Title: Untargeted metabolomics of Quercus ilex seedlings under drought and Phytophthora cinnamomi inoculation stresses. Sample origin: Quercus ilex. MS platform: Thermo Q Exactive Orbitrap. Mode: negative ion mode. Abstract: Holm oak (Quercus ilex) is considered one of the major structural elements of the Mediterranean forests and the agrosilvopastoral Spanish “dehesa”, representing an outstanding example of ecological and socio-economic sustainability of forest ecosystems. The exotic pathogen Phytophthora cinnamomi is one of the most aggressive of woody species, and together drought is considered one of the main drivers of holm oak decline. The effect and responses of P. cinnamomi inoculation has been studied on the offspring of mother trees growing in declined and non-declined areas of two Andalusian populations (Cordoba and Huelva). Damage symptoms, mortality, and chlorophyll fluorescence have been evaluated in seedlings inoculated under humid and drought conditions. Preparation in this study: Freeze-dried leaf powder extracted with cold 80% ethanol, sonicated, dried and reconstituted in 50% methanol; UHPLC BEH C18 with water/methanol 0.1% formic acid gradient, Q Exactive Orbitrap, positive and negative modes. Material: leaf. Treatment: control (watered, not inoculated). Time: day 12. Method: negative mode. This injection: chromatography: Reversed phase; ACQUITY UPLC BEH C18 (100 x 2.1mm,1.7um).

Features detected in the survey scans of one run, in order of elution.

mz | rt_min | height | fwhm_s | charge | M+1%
194.927 | 0.61 | 1.8e6 | 5 | - | -
216.909 | 0.61 | 1.8e6 | 4 | - | -
112.981 | 0.61 | 1.6e6 | 3 | - | -
349.044 | 0.61 | 1.3e6 | 2 | - | -
88.988 | 0.61 | 8.5e5 | 15 | - | -
224.926 | 0.61 | 7.9e5 | 4 | - | -
197.895 | 0.61 | 5.7e5 | 5 | - | -
113.989 | 0.62 | 4.8e6 | 5 | - | -
191.011 | 0.62 | 1.7e6 | 7 | - | -
133.021 | 0.62 | 1.2e6 | 9 | - | -
216.051 | 0.62 | 7.0e5 | 3 | - | -
191.031 | 0.62 | 6.6e5 | 5 | - | -
133.006 | 0.62 | 6.5e5 | 5 | - | -
408.992 | 0.62 | 5.8e5 | 3 | - | -
333.963 | 0.62 | 5.8e5 | 4 | - | -
230.991 | 0.63 | 4.6e6 | 8 | - | -
389.989 | 0.63 | 3.0e6 | 6 | 1 | 28
252.963 | 0.63 | 2.1e6 | 7 | - | -
259.043 | 0.63 | 1.9e6 | 5 | - | -
311.015 | 0.63 | 1.6e6 | 6 | - | -
377.989 | 0.63 | 1.6e6 | 8 | - | -
435.994 | 0.63 | 1.5e6 | 4 | - | -
112.982 | 0.63 | 1.5e6 | 6 | - | -
216.918 | 0.63 | 1.0e6 | 5 | - | -
447.995 | 0.63 | 9.8e5 | 3 | - | -
405.064 | 0.63 | 9.5e5 | 4 | - | -
292.923 | 0.63 | 7.6e5 | 10 | - | -
314.896 | 0.63 | 6.2e5 | 6 | - | -
230.982 | 0.63 | 6.1e5 | 7 | - | -
387.009 | 0.63 | 5.2e5 | 3 | - | -
310.969 | 0.65 | 1.3e6 | 6 | - | -
335.978 | 0.65 | 7.4e5 | 6 | - | -
112.981 | 0.66 | 1.7e6 | 8 | - | -
347.023 | 0.66 | 1.6e6 | 6 | - | -
247.022 | 0.66 | 1.1e6 | 7 | - | -
232.939 | 0.67 | 3.6e6 | 8 | - | -
291.053 | 0.67 | 3.4e6 | 9 | 1 | 11
307.043 | 0.67 | 1.1e6 | 6 | - | -
290.056 | 0.67 | 8.1e5 | 6 | - | -
335.059 | 0.67 | 6.2e5 | 6 | - | -
289.017 | 0.69 | 3.9e6 | 6 | 1 | 11
274.025 | 0.69 | 3.5e6 | 9 | 1 | 11
252.973 | 0.69 | 3.1e6 | 7 | 1 | 8
351.074 | 0.69 | 2.1e6 | 5 | 1 | 12
319.947 | 0.69 | 1.4e6 | 4 | - | -
333.027 | 0.69 | 1.3e6 | 6 | - | -
231.931 | 0.69 | 1.3e6 | 6 | - | -
377.952 | 0.69 | 1.1e6 | 6 | - | -
350.950 | 0.69 | 8.4e5 | 6 | - | -
112.418 | 0.69 | 7.0e5 | 6 | - | -
350.077 | 0.69 | 6.8e5 | 4 | - | -
113.557 | 0.69 | 6.7e5 | 22 | - | -
126.949 | 0.69 | 6.1e5 | 7 | - | -
347.979 | 0.69 | 5.8e5 | 5 | - | -
408.000 | 0.69 | 5.0e5 | 4 | - | -
210.962 | 0.70 | 3.6e6 | 11 | - | -
389.953 | 0.70 | 1.9e6 | 6 | 1 | 18
419.060 | 0.70 | 1.8e6 | 9 | 1 | 13
201.001 | 0.70 | 1.3e6 | 6 | - | -
283.902 | 0.70 | 1.1e6 | 5 | - | -
451.087 | 0.70 | 7.5e5 | 11 | - | -
303.072 | 0.70 | 7.0e5 | 6 | 1 | 30
381.879 | 0.70 | 6.4e5 | 5 | - | -
187.941 | 0.70 | 5.7e5 | 6 | - | -
175.061 | 0.71 | 2.5e6 | 12 | 1 | 8
271.022 | 0.71 | 9.6e5 | 7 | - | -
113.555 | 0.71 | 6.8e5 | 5 | - | -
112.419 | 0.71 | 6.3e5 | 10 | - | -
248.960 | 0.73 | 7.2e5 | 6 | - | -
112.981 | 0.74 | 3.1e6 | 9 | - | -
323.098 | 0.74 | 7.3e5 | 5 | - | -
112.945 | 0.74 | 4.9e5 | 6 | - | -
134.047 | 0.75 | 2.7e6 | 4 | - | -
153.019 | 0.75 | 2.2e6 | 88 | - | -
643.172 | 0.75 | 1.0e6 | 6 | 1 | 28
248.040 | 0.75 | 7.4e5 | 4 | - | -
327.129 | 0.77 | 5.4e5 | 6 | - | -
269.088 | 0.77 | 5.4e5 | 6 | - | -
631.057 | 0.77 | 5.0e5 | 6 | - | -
158.046 | 0.79 | 1.0e6 | 6 | - | -
181.018 | 0.81 | 9.3e5 | 7 | - | -
297.119 | 0.82 | 3.8e6 | 5 | 1 | 13
395.096 | 0.82 | 3.0e6 | 4 | 1 | 12
261.038 | 0.82 | 1.5e6 | 8 | 1 | 9
426.162 | 0.82 | 1.1e6 | 3 | - | -
188.056 | 0.82 | 7.3e5 | 6 | - | -
411.112 | 0.82 | 5.0e5 | 6 | - | -
337.077 | 0.83 | 4.3e6 | 3 | 1 | 14
304.078 | 0.83 | 3.2e6 | 4 | 1 | 11
703.170 | 0.83 | 1.0e6 | 3 | - | -
389.036 | 0.83 | 7.4e5 | 6 | 1 | 20
402.056 | 0.83 | 6.2e5 | 4 | - | -
355.030 | 0.85 | 1.3e6 | 6 | - | -
78.959 | 0.86 | 4.5e6 | 18 | - | -
311.098 | 0.86 | 1.3e6 | 6 | 1 | 10
313.114 | 0.87 | 2.8e6 | 6 | 1 | 12
239.059 | 0.87 | 5.6e5 | 7 | - | -
267.108 | 0.89 | 6.3e5 | 6 | - | -
365.085 | 0.89 | 6.3e5 | 7 | - | -
171.041 | 0.89 | 6.1e5 | 4 | - | -
310.978 | 0.90 | 3.9e6 | 6 | 1 | 7
172.061 | 0.90 | 3.4e6 | 6 | 1 | 8
405.028 | 0.90 | 3.2e6 | 4 | 1 | 14
203.020 | 0.90 | 3.0e6 | 4 | - | -
341.908 | 0.90 | 2.6e6 | 7 | 1 | 8
129.019 | 0.90 | 2.3e6 | 14 | - | -
435.958 | 0.90 | 2.0e6 | 4 | 1 | 20
290.945 | 0.90 | 2.0e6 | 6 | - | -
259.007 | 0.90 | 1.4e6 | 6 | - | -
447.958 | 0.90 | 1.2e6 | 5 | 1 | 17
408.955 | 0.90 | 8.1e5 | 6 | - | -
294.993 | 0.90 | 8.0e5 | 7 | - | -
217.016 | 0.90 | 7.9e5 | 6 | - | -
192.276 | 0.90 | 7.0e5 | 4 | - | -
673.089 | 0.90 | 6.1e5 | 6 | 1 | 40
439.885 | 0.90 | 5.3e5 | 8 | - | -
365.108 | 0.90 | 4.8e5 | 3 | - | -
361.058 | 0.91 | 2.3e6 | 5 | 1 | 12
184.955 | 0.91 | 1.6e6 | 6 | - | -
342.044 | 0.91 | 1.3e6 | 6 | - | -
213.001 | 0.91 | 1.1e6 | 6 | - | -
393.084 | 0.91 | 1.0e6 | 4 | - | -
372.973 | 0.91 | 7.7e5 | 6 | - | -
533.935 | 0.91 | 5.8e5 | 3 | - | -
199.941 | 0.91 | 5.7e5 | 6 | - | -
451.090 | 0.91 | 5.4e5 | 5 | - | -
360.062 | 0.91 | 5.3e5 | 6 | - | -
287.941 | 0.91 | 5.1e5 | 7 | - | -
288.996 | 0.91 | 5.1e5 | 4 | - | -
245.947 | 0.91 | 5.0e5 | 6 | - | -
332.960 | 0.91 | 4.8e5 | 7 | - | -
259.022 | 0.93 | 1.2e6 | 11 | - | -
535.094 | 0.93 | 6.1e5 | 4 | 1 | 27
336.093 | 0.93 | 5.6e5 | 5 | - | -
303.083 | 0.93 | 5.4e5 | 6 | - | -
275.038 | 0.94 | 2.3e6 | 9 | 1 | 11
290.088 | 0.94 | 1.9e6 | 7 | 1 | 11
325.114 | 0.94 | 1.4e6 | 7 | - | -
84.943 | 0.94 | 1.1e6 | 5 | - | -
128.030 | 0.94 | 7.8e5 | 11 | - | -
130.930 | 0.94 | 6.7e5 | 5 | - | -
479.047 | 0.94 | 4.8e5 | 6 | - | -
349.054 | 0.96 | 4.2e6 | 4 | 1 | 10
168.066 | 0.96 | 4.0e6 | 3 | 1 | 8
133.050 | 0.96 | 2.4e6 | 11 | - | -
82.946 | 0.96 | 1.6e6 | 6 | - | -
441.044 | 0.96 | 1.3e6 | 4 | - | -
319.066 | 0.96 | 1.1e6 | 6 | - | -
204.088 | 0.96 | 9.6e5 | 6 | - | -
380.120 | 0.96 | 7.9e5 | 5 | - | -
365.070 | 0.96 | 7.6e5 | 4 | - | -
201.041 | 0.96 | 5.9e5 | 6 | - | -
196.023 | 0.97 | 4.1e6 | 6 | 1 | 7
247.994 | 0.97 | 3.9e6 | 6 | 1 | 6
227.960 | 0.97 | 2.7e6 | 4 | - | -
279.060 | 0.97 | 1.8e6 | 4 | - | -
257.078 | 0.97 | 1.7e6 | 4 | - | -
160.061 | 0.97 | 1.3e6 | 13 | - | -
217.035 | 0.97 | 1.1e6 | 7 | - | -
272.958 | 0.97 | 9.7e5 | 6 | - | -
171.030 | 0.97 | 6.9e5 | 5 | - | -
372.104 | 0.97 | 6.2e5 | 4 | - | -
177.077 | 0.97 | 6.0e5 | 7 | - | -
129.032 | 0.97 | 6.0e5 | 6 | - | -
331.067 | 0.99 | 3.1e6 | 17 | - | -
322.114 | 0.99 | 6.3e5 | 5 | - | -
173.082 | 1.01 | 1.3e6 | 10 | - | -
231.012 | 1.01 | 5.7e5 | 8 | - | -
337.092 | 1.02 | 6.0e5 | 6 | - | -
243.062 | 1.04 | 3.7e6 | 5 | 1 | 11
289.068 | 1.04 | 2.5e6 | 5 | 1 | 11
341.039 | 1.04 | 1.8e6 | 5 | - | -
361.077 | 1.04 | 8.4e5 | 8 | 1 | 14
633.188 | 1.04 | 7.7e5 | 3 | - | -
361.089 | 1.04 | 6.5e5 | 4 | - | -
187.025 | 1.05 | 2.7e6 | 10 | - | -
112.982 | 1.05 | 2.1e6 | 27 | - | -
216.944 | 1.05 | 1.2e6 | 9 | - | -
180.066 | 1.05 | 1.2e6 | 6 | - | -
130.051 | 1.05 | 9.9e5 | 13 | - | -
258.062 | 1.05 | 9.3e5 | 6 | - | -
457.052 | 1.05 | 9.1e5 | 5 | 2 | 54
915.111 | 1.05 | 5.1e5 | 5 | 1 | 48
185.006 | 1.06 | 2.0e6 | 8 | 1 | 7
616.052 | 1.06 | 1.4e6 | 7 | 2 | 78
327.129 | 1.06 | 5.5e5 | 7 | - | -
273.073 | 1.06 | 5.2e5 | 16 | - | -
236.978 | 1.08 | 4.3e6 | 8 | 1 | 5
214.996 | 1.08 | 3.3e6 | 8 | 1 | 5
257.028 | 1.08 | 1.9e6 | 7 | 1 | 8
73.029 | 1.08 | 1.8e6 | 8 | - | -
205.035 | 1.08 | 1.3e6 | 11 | - | -
261.942 | 1.08 | 1.2e6 | 8 | - | -
267.908 | 1.08 | 9.5e5 | 8 | - | -
381.067 | 1.08 | 7.4e5 | 5 | - | -
287.957 | 1.08 | 5.5e5 | 7 | - | -
206.988 | 1.08 | 4.8e5 | 8 | - | -
175.025 | 1.09 | 1.0e6 | 11 | - | -
283.103 | 1.10 | 9.1e5 | 18 | - | -
142.051 | 1.12 | 2.0e6 | 11 | 1 | 7
165.056 | 1.12 | 8.6e5 | 13 | - | -
317.087 | 1.13 | 9.6e5 | 6 | 1 | 14
581.037 | 1.14 | 2.7e6 | 6 | 2 | 44
327.036 | 1.14 | 2.4e6 | 7 | 1 | 15
543.040 | 1.14 | 1.4e6 | 8 | 2 | 51
592.028 | 1.14 | 1.0e6 | 6 | 2 | 58
237.007 | 1.14 | 8.0e5 | 7 | - | -
352.010 | 1.14 | 5.4e5 | 5 | - | -
633.073 | 1.16 | 3.0e6 | 5 | 1 | 30
117.929 | 1.16 | 1.4e6 | 35 | - | -
531.041 | 1.16 | 7.0e5 | 8 | 2 | 53
429.044 | 1.17 | 6.4e5 | 8 | - | -
169.006 | 1.17 | 5.6e5 | 2 | - | -
284.010 | 1.18 | 1.6e6 | 11 | 1 | 16
361.077 | 1.18 | 5.1e5 | 12 | - | -
169.020 | 1.24 | 6.3e5 | 10 | - | -
337.020 | 1.27 | 1.2e6 | 9 | 1 | 19
288.973 | 1.27 | 1.2e6 | 10 | 1 | 8
563.161 | 1.27 | 1.2e6 | 4 | 1 | 27
313.936 | 1.27 | 8.5e5 | 9 | - | -
237.001 | 1.27 | 7.5e5 | 10 | - | -
347.021 | 1.27 | 6.4e5 | 8 | - | -
264.975 | 1.27 | 5.3e5 | 10 | - | -
125.024 | 1.28 | 4.9e6 | 11 | - | -
166.998 | 1.28 | 3.3e6 | 10 | 1 | 9
123.009 | 1.28 | 2.3e6 | 11 | 1 | 8
339.035 | 1.28 | 2.1e6 | 9 | 1 | 15
142.975 | 1.28 | 1.6e6 | 45 | - | -
185.009 | 1.28 | 1.5e6 | 10 | - | -
147.066 | 1.29 | 2.1e6 | 20 | 1 | 7
78.959 | 1.31 | 4.6e6 | 3 | - | -
549.023 | 1.31 | 1.0e6 | 6 | 2 | 49
561.022 | 1.31 | 1.0e6 | 6 | 2 | 44
103.040 | 1.31 | 6.9e5 | 14 | - | -
359.062 | 1.33 | 7.3e5 | 9 | 1 | 18
112.419 | 1.33 | 6.3e5 | 6 | - | -
113.556 | 1.33 | 6.2e5 | 4 | - | -
133.051 | 1.35 | 4.0e6 | 10 | - | -
329.088 | 1.35 | 2.7e6 | 6 | 1 | 16
427.065 | 1.35 | 6.1e5 | 4 | - | -
231.027 | 1.35 | 4.8e5 | 9 | - | -
200.056 | 1.36 | 3.9e6 | 15 | 1 | 10
298.033 | 1.36 | 7.8e5 | 7 | - | -
312.095 | 1.37 | 8.4e5 | 7 | - | -
645.188 | 1.39 | 2.2e6 | 7 | 1 | 26
466.028 | 1.40 | 3.5e6 | 8 | 2 | 47
515.016 | 1.40 | 5.4e5 | 6 | 2 | 40
364.125 | 1.41 | 5.2e5 | 11 | 1 | 17
483.078 | 1.43 | 8.3e5 | 7 | 1 | 27
165.056 | 1.44 | 6.8e5 | 17 | - | -
96.960 | 1.46 | 3.0e6 | 11 | - | -
295.103 | 1.47 | 4.1e6 | 27 | 1 | 13
393.080 | 1.47 | 8.3e5 | 26 | 1 | 14
112.982 | 1.51 | 2.2e6 | 30 | - | -
142.975 | 1.54 | 1.7e6 | 5 | - | -
182.046 | 1.55 | 1.6e6 | 17 | 1 | 10
697.056 | 1.55 | 6.0e5 | 9 | 2 | 64
176.936 | 1.56 | 3.8e6 | 41 | - | -
735.053 | 1.56 | 1.7e6 | 10 | 2 | 68
282.084 | 1.56 | 6.8e5 | 11 | - | -
142.975 | 1.63 | 1.7e6 | 6 | - | -
783.068 | 1.63 | 1.6e6 | 9 | 1 | 40
391.031 | 1.63 | 1.2e6 | 8 | 2 | 51
96.960 | 1.65 | 2.7e6 | 13 | - | -
457.060 | 1.69 | 4.9e5 | 9 | 1 | 23
343.067 | 1.70 | 3.8e6 | 9 | 1 | 14
201.040 | 1.70 | 2.3e6 | 20 | 1 | 9
142.975 | 1.70 | 1.6e6 | 6 | - | -
186.077 | 1.70 | 1.6e6 | 21 | - | -
441.044 | 1.70 | 8.6e5 | 11 | 1 | 18
75.009 | 1.70 | 7.2e5 | 11 | - | -
205.035 | 1.70 | 4.8e5 | 19 | - | -
745.180 | 1.73 | 1.1e6 | 11 | 1 | 31
194.906 | 1.73 | 7.5e5 | 93 | - | -
176.936 | 1.75 | 4.1e6 | 71 | - | -
293.863 | 1.77 | 6.5e5 | 81 | - | -
314.905 | 1.78 | 1.4e6 | 108 | - | -
198.918 | 1.78 | 8.0e5 | 97 | - | -
98.974 | 1.78 | 6.3e5 | 170 | - | -
212.911 | 1.79 | 1.0e6 | 96 | - | -
336.887 | 1.84 | 4.9e5 | 89 | - | -
216.928 | 1.85 | 4.5e6 | 111 | - | -
204.902 | 1.85 | 1.1e6 | 97 | - | -
114.934 | 1.85 | 7.2e5 | 157 | - | -
112.982 | 1.86 | 2.0e6 | 13 | - | -
96.960 | 1.94 | 2.1e6 | 5 | - | -
118.904 | 1.97 | 6.2e5 | 8 | - | -
116.907 | 1.97 | 5.9e5 | 7 | - | -
147.066 | 1.97 | 4.8e5 | 15 | - | -
78.959 | 2.00 | 4.8e6 | 6 | - | -
89.024 | 2.04 | 1.2e6 | 14 | - | -
421.135 | 2.07 | 1.0e6 | 12 | 1 | 21
207.931 | 2.09 | 4.7e6 | 112 | - | -
265.093 | 2.09 | 1.7e6 | 14 | 1 | 12
247.858 | 2.12 | 9.5e5 | 85 | - | -
241.892 | 2.13 | 4.7e6 | 106 | - | -
291.874 | 2.13 | 1.1e6 | 89 | - | -
239.903 | 2.16 | 9.4e5 | 99 | - | -
112.981 | 2.21 | 1.9e6 | 19 | - | -
117.929 | 2.21 | 1.7e6 | 120 | - | -
75.009 | 2.23 | 7.2e5 | 31 | - | -
347.098 | 2.24 | 9.1e5 | 11 | 1 | 19
87.009 | 2.24 | 6.3e5 | 114 | - | -
297.119 | 2.25 | 5.3e5 | 18 | 1 | 14
96.960 | 2.28 | 2.3e6 | 3 | - | -
112.982 | 2.34 | 1.9e6 | 13 | - | -
123.045 | 2.34 | 5.3e5 | 17 | - | -
78.959 | 2.35 | 4.9e6 | 3 | - | -
96.960 | 2.35 | 2.2e6 | 6 | - | -
167.035 | 2.35 | 1.0e6 | 20 | 1 | 9
112.982 | 2.36 | 1.8e6 | 25 | - | -
633.073 | 2.36 | 6.8e5 | 11 | 1 | 29
198.936 | 2.39 | 2.4e6 | 148 | - | -
145.931 | 2.39 | 1.3e6 | 98 | - | -
285.908 | 2.39 | 9.2e5 | 96 | - | -
278.028 | 2.39 | 9.0e5 | 15 | - | -
154.928 | 2.39 | 7.2e5 | 93 | - | -
89.024 | 2.42 | 1.2e6 | 102 | - | -
112.982 | 2.46 | 2.0e6 | 11 | - | -
205.035 | 2.47 | 6.1e5 | 24 | - | -
164.035 | 2.50 | 6.9e5 | 15 | - | -
515.016 | 2.51 | 7.1e5 | 11 | 2 | 52
526.007 | 2.51 | 6.4e5 | 8 | 2 | 41
96.960 | 2.53 | 2.1e6 | 6 | - | -
933.064 | 2.53 | 8.7e5 | 11 | 1 | 49
477.019 | 2.53 | 8.4e5 | 12 | 2 | 38
538.489 | 2.53 | 5.1e5 | 12 | 2 | 49
465.020 | 2.55 | 6.8e5 | 12 | - | -
284.916 | 2.58 | 7.1e5 | 94 | - | -
309.119 | 2.61 | 8.8e5 | 12 | 1 | 16
117.056 | 2.63 | 2.7e6 | 13 | 1 | 7
232.944 | 2.65 | 1.0e6 | 131 | - | -
309.879 | 2.65 | 9.7e5 | 94 | - | -
248.960 | 2.65 | 8.0e5 | 111 | - | -
112.982 | 2.69 | 2.2e6 | 11 | - | -
112.982 | 2.72 | 2.0e6 | 25 | - | -
371.098 | 2.73 | 4.8e5 | 6 | 1 | 19
173.082 | 2.74 | 6.2e5 | 7 | - | -
411.024 | 2.76 | 1.4e6 | 5 | 1 | 15
145.931 | 2.76 | 1.2e6 | 51 | - | -
401.109 | 2.77 | 2.4e6 | 5 | 1 | 18
325.106 | 2.77 | 7.2e5 | 5 | - | -
550.031 | 2.78 | 5.0e5 | 5 | 2 | 62
391.031 | 2.81 | 3.8e6 | 4 | 2 | 34
881.046 | 2.81 | 8.9e5 | 4 | 1 | 39
297.119 | 2.81 | 6.6e5 | 7 | 1 | 16
112.982 | 2.82 | 2.3e6 | 12 | - | -
645.188 | 2.82 | 2.2e6 | 4 | 1 | 32
465.104 | 2.82 | 4.9e5 | 7 | 1 | 31
451.146 | 2.84 | 8.9e5 | 5 | 1 | 26
331.067 | 2.84 | 6.1e5 | 7 | - | -
475.034 | 2.84 | 5.2e5 | 5 | - | -
111.009 | 2.85 | 7.2e5 | 10 | - | -
381.130 | 2.87 | 8.3e5 | 5 | 1 | 17
611.067 | 2.87 | 6.1e5 | 3 | 2 | 47
457.060 | 2.88 | 2.6e6 | 5 | 1 | 19
341.051 | 2.88 | 2.1e6 | 4 | 1 | 10
411.054 | 2.88 | 1.4e6 | 4 | 1 | 14
461.003 | 2.88 | 1.1e6 | 4 | 1 | 25
377.072 | 2.88 | 9.8e5 | 5 | 1 | 15
325.114 | 2.88 | 8.4e5 | 6 | - | -
183.066 | 2.88 | 7.2e5 | 9 | - | -
687.141 | 2.88 | 7.2e5 | 2 | - | -
463.026 | 2.88 | 6.5e5 | 5 | - | -
647.204 | 2.92 | 2.0e6 | 4 | 1 | 28
131.035 | 2.92 | 1.4e6 | 3 | - | -
903.126 | 2.92 | 5.7e5 | 4 | 1 | 47
228.051 | 2.93 | 9.6e5 | 7 | - | -
299.041 | 2.93 | 7.3e5 | 4 | - | -
963.175 | 2.93 | 6.7e5 | 4 | 1 | 58
523.044 | 2.93 | 5.9e5 | 9 | 2 | 45
309.119 | 2.95 | 9.1e5 | 9 | - | -
543.040 | 2.95 | 8.7e5 | 4 | 2 | 38
581.036 | 2.95 | 7.5e5 | 2 | 2 | 40
576.053 | 2.96 | 2.3e6 | 3 | 2 | 50
538.055 | 2.96 | 1.5e6 | 3 | 2 | 51
526.057 | 2.96 | 8.8e5 | 3 | 2 | 55
576.523 | 2.96 | 7.4e5 | 3 | 2 | 55
587.044 | 2.96 | 6.2e5 | 3 | 2 | 47
181.051 | 2.98 | 9.9e5 | 6 | - | -
345.093 | 2.98 | 6.9e5 | 4 | - | -
303.051 | 2.99 | 3.3e6 | 6 | 1 | 19
563.161 | 2.99 | 2.2e6 | 4 | 1 | 29
341.043 | 2.99 | 2.2e6 | 4 | 1 | 16
373.054 | 2.99 | 1.9e6 | 4 | 1 | 15
779.246 | 2.99 | 1.5e6 | 3 | 1 | 36
423.002 | 2.99 | 9.0e5 | 4 | 1 | 20
611.140 | 2.99 | 8.8e5 | 2 | - | -
368.062 | 2.99 | 5.2e5 | 4 | - | -
78.959 | 3.00 | 3.6e6 | 8 | - | -
691.107 | 3.00 | 1.5e6 | 9 | 1 | 28
435.093 | 3.00 | 1.3e6 | 5 | 1 | 18
301.056 | 3.00 | 1.0e6 | 4 | 1 | 12
435.114 | 3.00 | 8.8e5 | 3 | 1 | 18
595.136 | 3.00 | 8.2e5 | 8 | - | -
541.054 | 3.00 | 7.4e5 | 4 | 2 | 53
591.115 | 3.00 | 6.8e5 | 12 | - | -
542.034 | 3.00 | 5.8e5 | 4 | 2 | 62
112.982 | 3.02 | 2.3e6 | 17 | - | -
473.107 | 3.03 | 4.1e6 | 4 | 1 | 19
